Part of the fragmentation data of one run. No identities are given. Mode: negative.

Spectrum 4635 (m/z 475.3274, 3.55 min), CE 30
strong (>30%): 59.0138
medium (5-30%): 113.0611 218.7630 415.8480

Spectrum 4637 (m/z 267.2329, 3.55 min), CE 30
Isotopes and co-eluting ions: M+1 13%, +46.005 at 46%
strong (>30%): 267.2328
weak (<5%): 267.1982 267.2697 267.3203

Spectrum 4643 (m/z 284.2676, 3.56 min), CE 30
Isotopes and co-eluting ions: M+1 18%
strong (>30%): 284.2683
medium (5-30%): 59.0140 87.0092 127.8297

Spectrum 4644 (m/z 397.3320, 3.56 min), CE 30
strong (>30%): 397.3347
medium (5-30%): 73.0416 138.8913 163.0406 301.2167

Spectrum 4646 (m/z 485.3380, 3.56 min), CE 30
strong (>30%): 59.0138 288.2921
medium (5-30%): 112.9857 116.0247 127.0696 127.8959 141.8457 182.9890 196.0391 254.8299 311.1943 421.1161

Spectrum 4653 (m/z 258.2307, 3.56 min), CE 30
strong (>30%): 59.0139 60.4453 72.0613 87.0090 135.7543 143.6969

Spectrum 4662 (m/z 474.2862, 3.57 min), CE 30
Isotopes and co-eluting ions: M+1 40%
strong (>30%): 474.2859
medium (5-30%): 59.0138 61.9889 192.8891 444.4102

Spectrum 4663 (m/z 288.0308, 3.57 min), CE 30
strong (>30%): 59.0139
medium (5-30%): 203.9735 227.9738
weak (<5%): 74.0883

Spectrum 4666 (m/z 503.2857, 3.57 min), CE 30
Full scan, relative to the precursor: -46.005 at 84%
strong (>30%): 59.0139 99.0765 301.2174 319.9703

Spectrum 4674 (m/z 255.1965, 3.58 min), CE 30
strong (>30%): 255.1968
weak (<5%): 115.1491

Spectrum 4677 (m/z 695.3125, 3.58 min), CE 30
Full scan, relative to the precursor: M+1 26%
strong (>30%): 695.3123
weak (<5%): 81.8956 83.9682 108.0907 151.9722 157.0860 205.1610 258.0118 301.2189 463.5178 653.3032

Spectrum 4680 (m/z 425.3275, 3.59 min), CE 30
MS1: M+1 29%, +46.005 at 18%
strong (>30%): 59.0139 62.0447 195.0166 368.8550 407.3087

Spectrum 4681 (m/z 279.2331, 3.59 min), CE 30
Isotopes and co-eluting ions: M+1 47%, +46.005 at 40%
strong (>30%): 279.2335
medium (5-30%): 60.0059 170.1808 259.1881

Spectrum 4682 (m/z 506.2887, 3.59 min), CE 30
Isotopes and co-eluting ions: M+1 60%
strong (>30%): 225.0078 281.2488
medium (5-30%): 61.9881 63.0164 105.9741 146.9010 236.8363 284.9736 348.9962 377.8153 419.0200

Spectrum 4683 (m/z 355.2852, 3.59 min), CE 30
strong (>30%): 59.0140 355.2813
medium (5-30%): 189.0335 228.9621 337.2720

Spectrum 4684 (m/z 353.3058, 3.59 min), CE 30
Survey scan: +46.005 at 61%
strong (>30%): 59.0137 78.9318 98.9828 238.8098

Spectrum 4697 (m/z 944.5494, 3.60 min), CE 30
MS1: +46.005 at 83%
strong (>30%): 281.2497
medium (5-30%): 152.9959 279.2376 279.7711 861.5981

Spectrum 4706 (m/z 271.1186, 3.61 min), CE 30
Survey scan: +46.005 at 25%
strong (>30%): 59.0138 87.0091 97.0284 183.1034 227.1298 253.1447 271.1208

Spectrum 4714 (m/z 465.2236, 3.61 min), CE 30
strong (>30%): 269.2484
medium (5-30%): 59.0139 107.1029 141.0177 196.0381 257.2269 301.2157 349.9304 405.2873

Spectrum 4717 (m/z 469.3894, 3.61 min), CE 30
strong (>30%): 59.0139 469.3937
medium (5-30%): 87.0087 111.0817 113.0619 301.2166 348.1353 451.3849

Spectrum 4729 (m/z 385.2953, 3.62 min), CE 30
strong (>30%): 59.0138 70.0738 97.0656 101.1102 246.9783 253.9707 303.2261 385.2989

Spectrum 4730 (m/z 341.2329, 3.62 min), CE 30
strong (>30%): 59.0140 63.5458 65.4089 341.2310

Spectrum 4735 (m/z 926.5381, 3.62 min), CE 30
strong (>30%): 279.2317 281.2481
medium (5-30%): 102.6905 146.7172 190.6414 589.3576

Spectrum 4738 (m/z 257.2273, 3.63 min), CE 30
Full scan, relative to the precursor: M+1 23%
strong (>30%): 52.0439 59.0140 78.8708 87.0086 153.0925 154.0250

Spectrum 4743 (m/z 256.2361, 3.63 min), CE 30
strong (>30%): 256.2361
weak (<5%): 77.0953

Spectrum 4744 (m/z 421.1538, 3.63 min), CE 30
strong (>30%): 59.0138 361.1314
medium (5-30%): 153.1077 393.7716

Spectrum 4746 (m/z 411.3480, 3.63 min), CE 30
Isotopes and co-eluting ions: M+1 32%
strong (>30%): 411.3525
medium (5-30%): 59.0138 105.8180 112.7213 120.5358 208.6214 357.6300 393.3384
weak (<5%): 66.8268

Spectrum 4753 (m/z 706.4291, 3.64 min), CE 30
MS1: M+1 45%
strong (>30%): 143.0713 281.2503 632.3932
medium (5-30%): 117.0096 131.0038 157.0879

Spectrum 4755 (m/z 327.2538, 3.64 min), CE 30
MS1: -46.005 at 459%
strong (>30%): 327.2511
medium (5-30%): 59.0139 68.0163 88.0427 190.7915 309.2438

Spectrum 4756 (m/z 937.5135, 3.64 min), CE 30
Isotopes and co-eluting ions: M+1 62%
strong (>30%): 301.2174
medium (5-30%): 257.2285 302.2207 937.5201
weak (<5%): 614.5663

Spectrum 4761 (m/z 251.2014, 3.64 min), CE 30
strong (>30%): 58.4493 59.4166 77.0427 93.3772 107.6652 163.1263 251.2039

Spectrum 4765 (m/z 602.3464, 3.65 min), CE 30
strong (>30%): 141.0560 281.2489
medium (5-30%): 101.8875 109.1436 144.9437 164.0329 188.0090 255.2338 298.3728 301.2187 602.3426

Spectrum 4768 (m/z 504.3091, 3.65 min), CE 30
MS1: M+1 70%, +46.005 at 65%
strong (>30%): 307.2654
medium (5-30%): 61.9884 233.9226 504.3075

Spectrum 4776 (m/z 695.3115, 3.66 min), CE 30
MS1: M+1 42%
strong (>30%): 92.0570 115.0395 269.1924 484.7664 655.3154

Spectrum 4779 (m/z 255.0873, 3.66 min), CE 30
strong (>30%): 255.2326
medium (5-30%): 255.1980
weak (<5%): 255.1232 255.1629 255.2587

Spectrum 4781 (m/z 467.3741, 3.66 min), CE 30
strong (>30%): 269.2489 270.2519 467.3748
medium (5-30%): 196.0375
weak (<5%): 59.0138 65.9155 121.0292 197.0425 270.2147 271.2544 449.3658

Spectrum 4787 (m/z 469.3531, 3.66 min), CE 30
strong (>30%): 59.0140 110.8608 334.8809 354.8866 409.3341

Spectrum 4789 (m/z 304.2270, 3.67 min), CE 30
strong (>30%): 55.9853 59.0140 188.1236 304.2311

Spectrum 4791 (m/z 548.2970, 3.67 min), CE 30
strong (>30%): 269.2484 466.2929
medium (5-30%): 67.7706 94.2032

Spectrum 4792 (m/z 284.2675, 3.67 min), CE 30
strong (>30%): 284.2675
medium (5-30%): 59.0139 87.0087

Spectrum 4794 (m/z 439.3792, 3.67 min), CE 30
strong (>30%): 395.2977 439.3829
medium (5-30%): 59.0139 94.0132 130.9635 134.1559 381.3378

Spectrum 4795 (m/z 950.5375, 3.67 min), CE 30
strong (>30%): 303.2341 336.7558 606.1349

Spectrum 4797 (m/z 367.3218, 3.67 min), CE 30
strong (>30%): 367.3253
medium (5-30%): 123.0189 323.2954

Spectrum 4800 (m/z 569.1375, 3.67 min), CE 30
strong (>30%): 269.2489 270.2527 353.0356 494.3230 569.1400
medium (5-30%): 61.0369 138.8285 284.9754 364.7325 493.1387 495.3306

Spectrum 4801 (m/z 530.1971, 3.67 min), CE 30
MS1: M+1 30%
strong (>30%): 59.0138 76.9345 269.2456 497.3030

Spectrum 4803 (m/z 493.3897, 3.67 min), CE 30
strong (>30%): 295.2637 296.2677
medium (5-30%): 59.0141 109.9151 269.2469 296.3091 449.3961 493.3906
weak (<5%): 351.6627

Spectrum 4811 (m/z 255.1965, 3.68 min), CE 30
strong (>30%): 255.2327
medium (5-30%): 255.1980
weak (<5%): 255.1238 255.2589

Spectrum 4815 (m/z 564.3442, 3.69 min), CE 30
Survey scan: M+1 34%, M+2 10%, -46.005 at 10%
strong (>30%): 564.3444
medium (5-30%): 115.0399 269.2498
weak (<5%): 61.9882 309.2789 416.9154

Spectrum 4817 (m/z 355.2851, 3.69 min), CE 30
strong (>30%): 355.2807
medium (5-30%): 355.3324 535.0837 539.6927 1773.2411

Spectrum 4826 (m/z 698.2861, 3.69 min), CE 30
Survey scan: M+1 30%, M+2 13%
strong (>30%): 86.6464 86.8454 160.7411 164.6426 343.9602

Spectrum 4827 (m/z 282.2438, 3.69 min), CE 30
strong (>30%): 58.5529 58.6720 99.0452 108.7744 220.4905

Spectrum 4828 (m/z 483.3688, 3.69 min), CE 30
strong (>30%): 59.0138 113.1481 196.0799 321.3284 423.3867

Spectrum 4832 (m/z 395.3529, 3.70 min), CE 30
strong (>30%): 395.3567
medium (5-30%): 60.0221 103.1269 370.1491

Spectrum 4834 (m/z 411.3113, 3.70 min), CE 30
strong (>30%): 59.0139 143.0724 149.1266 195.8032 265.0900 292.7195 393.3393

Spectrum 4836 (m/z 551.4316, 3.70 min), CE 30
strong (>30%): 103.0401 551.4320
medium (5-30%): 60.0105 68.0094 96.9358 111.1094 206.2011

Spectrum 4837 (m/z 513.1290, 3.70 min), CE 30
strong (>30%): 59.0139 353.0362 495.1153
medium (5-30%): 228.2842

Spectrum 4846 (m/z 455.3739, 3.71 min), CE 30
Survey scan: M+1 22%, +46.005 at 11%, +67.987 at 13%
strong (>30%): 59.0140 421.3696 437.3636 455.3785
medium (5-30%): 59.9262 65.0359

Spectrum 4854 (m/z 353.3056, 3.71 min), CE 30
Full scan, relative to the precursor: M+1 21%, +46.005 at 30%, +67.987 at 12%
strong (>30%): 121.9784 237.8930 290.2310

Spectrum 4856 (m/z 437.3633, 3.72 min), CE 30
strong (>30%): 59.0137 437.3676
medium (5-30%): 61.9881 141.1383 434.6857

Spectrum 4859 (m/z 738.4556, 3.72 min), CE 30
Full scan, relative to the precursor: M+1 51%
strong (>30%): 115.0400 281.2482
medium (5-30%): 79.1087 157.0890 266.9879 286.9939 506.3264 531.2901 604.3578 664.4222

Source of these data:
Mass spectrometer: Thermo Orbitrap ID-X Tribrid
Sample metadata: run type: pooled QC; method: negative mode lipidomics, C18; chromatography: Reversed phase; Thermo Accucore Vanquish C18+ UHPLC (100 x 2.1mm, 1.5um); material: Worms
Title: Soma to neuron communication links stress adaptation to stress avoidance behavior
